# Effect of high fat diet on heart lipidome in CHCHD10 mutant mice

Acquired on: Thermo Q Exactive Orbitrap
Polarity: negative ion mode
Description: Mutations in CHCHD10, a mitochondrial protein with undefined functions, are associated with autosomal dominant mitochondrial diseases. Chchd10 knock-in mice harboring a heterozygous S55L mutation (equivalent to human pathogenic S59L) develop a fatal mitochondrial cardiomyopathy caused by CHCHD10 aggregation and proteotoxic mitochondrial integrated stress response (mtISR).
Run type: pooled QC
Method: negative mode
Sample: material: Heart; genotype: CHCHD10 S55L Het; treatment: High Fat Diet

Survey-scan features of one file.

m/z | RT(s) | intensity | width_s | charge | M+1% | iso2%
834.5305 | 1501 | 1.5e5 | 3 | 1 | 55 | -
828.5760 | 1501 | 1.1e5 | 3 | 1 | 47 | -
850.5617 | 1501 | 1.1e5 | 3 | 1 | 55 | -
885.5516 | 1510 | 4.3e5 | 3 | 1 | 53 | 19
826.5623 | 1510 | 1.5e5 | 3 | 1 | 54 | -
802.5616 | 1510 | 9.1e4 | 5 | 1 | 48 | -
492.1098 | 1523 | 1.5e5 | 102 | - | - | -
396.1466 | 1525 | 1.3e5 | 141 | - | - | -
494.1064 | 1526 | 1.7e5 | 111 | - | - | -
1190.0641 | 1531 | 1.7e5 | 7 | - | - | -
424.1783 | 1531 | 9.0e4 | 138 | - | - | -
1191.0675 | 1532 | 1.4e5 | 8 | - | - | -
1258.1265 | 1553 | 4.6e5 | 8 | 1 | 99 | 51
885.5516 | 1566 | 9.0e4 | 1 | 1 | 58 | -
1326.1890 | 1575 | 1.8e5 | 8 | - | - | -
1327.1925 | 1576 | 1.8e5 | 8 | 1 | 54 | -
410.1624 | 1578 | 1.3e5 | 137 | - | - | -
379.1567 | 1617 | 9.7e4 | 139 | - | - | -
633.8864 | 1620 | 8.5e4 | 146 | - | - | -
634.8825 | 1623 | 1.6e5 | 148 | - | - | -
393.1724 | 1626 | 9.6e4 | 140 | - | - | -
885.5521 | 1634 | 1.7e5 | 2 | - | - | -
299.9196 | 1639 | 8.2e4 | 13 | - | - | -
367.9071 | 1643 | 1.1e5 | 10 | 1 | 14 | -
333.9386 | 1643 | 1.7e5 | 8 | - | - | -
435.8945 | 1643 | 1.1e5 | 7 | 1 | 14 | -
442.8947 | 1643 | 1.0e5 | 7 | - | - | -
458.0279 | 1643 | 9.4e4 | 6 | 1 | 19 | -
306.9196 | 1643 | 9.3e4 | 8 | - | - | -
526.0151 | 1643 | 8.8e4 | 6 | 1 | 17 | -
605.8903 | 1644 | 3.1e5 | 5 | 1 | 8 | -
537.9021 | 1644 | 3.1e5 | 6 | 1 | 6 | -
673.8776 | 1644 | 2.3e5 | 6 | - | - | -
469.9138 | 1644 | 2.1e5 | 6 | 1 | 8 | -
741.8651 | 1644 | 1.8e5 | 6 | - | - | -
578.8701 | 1644 | 1.8e5 | 7 | 1 | 11 | 34
401.9259 | 1644 | 1.6e5 | 7 | - | - | -
646.8581 | 1644 | 1.6e5 | 7 | - | - | -
510.8821 | 1644 | 1.5e5 | 7 | 1 | 12 | 36
714.8449 | 1644 | 1.4e5 | 7 | - | - | -
503.8822 | 1644 | 1.1e5 | 6 | 1 | 19 | -
877.8387 | 1644 | 9.3e4 | 5 | - | - | -
594.0028 | 1644 | 8.7e4 | 5 | - | - | -
387.1152 | 1644 | 8.6e4 | 14 | 1 | 17 | -
249.9785 | 1645 | 1.4e5 | 7 | - | - | -
809.8513 | 1645 | 1.4e5 | 5 | - | - | -
782.8340 | 1645 | 1.3e5 | 8 | - | - | -
706.9405 | 1645 | 9.4e4 | 41 | - | - | -
850.8213 | 1645 | 9.1e4 | 7 | - | - | -
656.8864 | 1645 | 8.9e5 | 6 | 1 | 11 | 5
724.8741 | 1645 | 6.6e5 | 6 | 1 | 14 | 5
792.8617 | 1645 | 4.7e5 | 5 | 1 | 14 | 6
860.8493 | 1645 | 3.0e5 | 6 | 1 | 16 | 8
928.8372 | 1645 | 2.0e5 | 4 | 1 | 17 | -
996.8248 | 1645 | 1.1e5 | 5 | 1 | 16 | -
236.9306 | 1645 | 8.8e4 | 8 | - | - | -
553.8759 | 1645 | 8.7e4 | 9 | - | - | -
757.8384 | 1645 | 8.2e4 | 7 | - | - | -
384.9359 | 1646 | 8.1e5 | 7 | 1 | 8 | 3
248.9608 | 1646 | 7.3e5 | 8 | - | - | -
235.9263 | 1646 | 1.6e5 | 6 | - | - | -
944.8113 | 1646 | 1.6e5 | 5 | 1 | 41 | 16
740.8480 | 1646 | 4.0e5 | 6 | - | - | -
808.8358 | 1646 | 3.1e5 | 5 | - | - | -
876.8235 | 1646 | 2.1e5 | 5 | - | - | -
332.9225 | 1646 | 1.2e5 | 8 | - | - | -
689.8512 | 1646 | 9.3e4 | 6 | - | - | -
1012.7991 | 1646 | 9.1e4 | 5 | - | - | -
672.8606 | 1647 | 4.9e5 | 6 | - | - | -
468.8974 | 1647 | 3.0e5 | 7 | 1 | 6 | 8
400.9099 | 1647 | 1.6e5 | 8 | 1 | 9 | -
892.7983 | 1647 | 9.4e4 | 5 | - | - | -
582.8815 | 1647 | 9.3e4 | 5 | - | - | -
536.8850 | 1647 | 5.0e5 | 7 | - | - | -
824.8095 | 1647 | 1.1e5 | 5 | - | - | -
621.8637 | 1647 | 1.0e5 | 7 | - | - | -
396.8915 | 1647 | 9.3e4 | 7 | - | - | -
604.8728 | 1647 | 5.7e5 | 6 | - | - | -
620.8466 | 1647 | 1.3e5 | 6 | - | - | -
688.8343 | 1648 | 1.4e5 | 6 | - | - | -
756.8215 | 1648 | 1.4e5 | 5 | - | - | -
514.8940 | 1648 | 9.3e4 | 7 | - | - | -
866.8013 | 1648 | 8.9e4 | 7 | - | - | -
798.8129 | 1648 | 8.3e4 | 8 | - | - | -
552.8591 | 1648 | 9.8e4 | 7 | - | - | -
730.8277 | 1650 | 9.1e4 | 8 | - | - | -
526.8695 | 1650 | 8.2e4 | 8 | - | - | -
458.8803 | 1651 | 9.1e4 | 7 | - | - | -
885.5527 | 1652 | 5.1e5 | 6 | 1 | 54 | 22
830.5946 | 1652 | 3.5e5 | 6 | 1 | 45 | -
802.5632 | 1652 | 3.0e5 | 4 | 1 | 53 | -
766.5416 | 1652 | 2.8e5 | 6 | 1 | 44 | 14
854.5943 | 1652 | 2.3e5 | 4 | 1 | 49 | 23
832.6093 | 1652 | 2.2e5 | 5 | 1 | 49 | 13
790.5415 | 1652 | 2.0e5 | 6 | 1 | 50 | -
826.5634 | 1652 | 1.7e5 | 6 | 1 | 51 | -
742.5417 | 1652 | 1.7e5 | 6 | 1 | 46 | 26
878.5946 | 1652 | 1.6e5 | 4 | 1 | 49 | -
828.5783 | 1652 | 1.6e5 | 4 | 1 | 44 | -
804.5778 | 1652 | 1.3e5 | 5 | 1 | 39 | 14
609.5592 | 1652 | 1.3e5 | 5 | 1 | 36 | -
747.5211 | 1652 | 1.3e5 | 4 | 1 | 54 | 12
746.5156 | 1652 | 1.2e5 | 5 | - | - | -
762.5103 | 1652 | 1.1e5 | 5 | 1 | 54 | -
581.5280 | 1652 | 1.0e5 | 5 | 1 | 34 | -
764.5257 | 1652 | 9.8e4 | 5 | 1 | 42 | -
834.5315 | 1652 | 9.6e4 | 9 | 1 | 47 | -
852.5781 | 1652 | 8.9e4 | 6 | 1 | 58 | -
792.5564 | 1652 | 8.5e4 | 6 | 1 | 55 | -
850.5632 | 1656 | 1.1e5 | 6 | 1 | 40 | -
826.5640 | 1663 | 1.1e5 | 2 | - | - | -
850.5633 | 1663 | 1.0e5 | 1 | 1 | 47 | -
231.9322 | 1663 | 3.0e5 | 13 | - | - | -
354.0623 | 1663 | 9.1e4 | 20 | 1 | 12 | -
346.0567 | 1664 | 8.6e4 | 31 | - | - | -
347.0408 | 1666 | 9.4e4 | 39 | - | - | -
311.1694 | 1796 | 1.3e5 | 37 | - | - | -
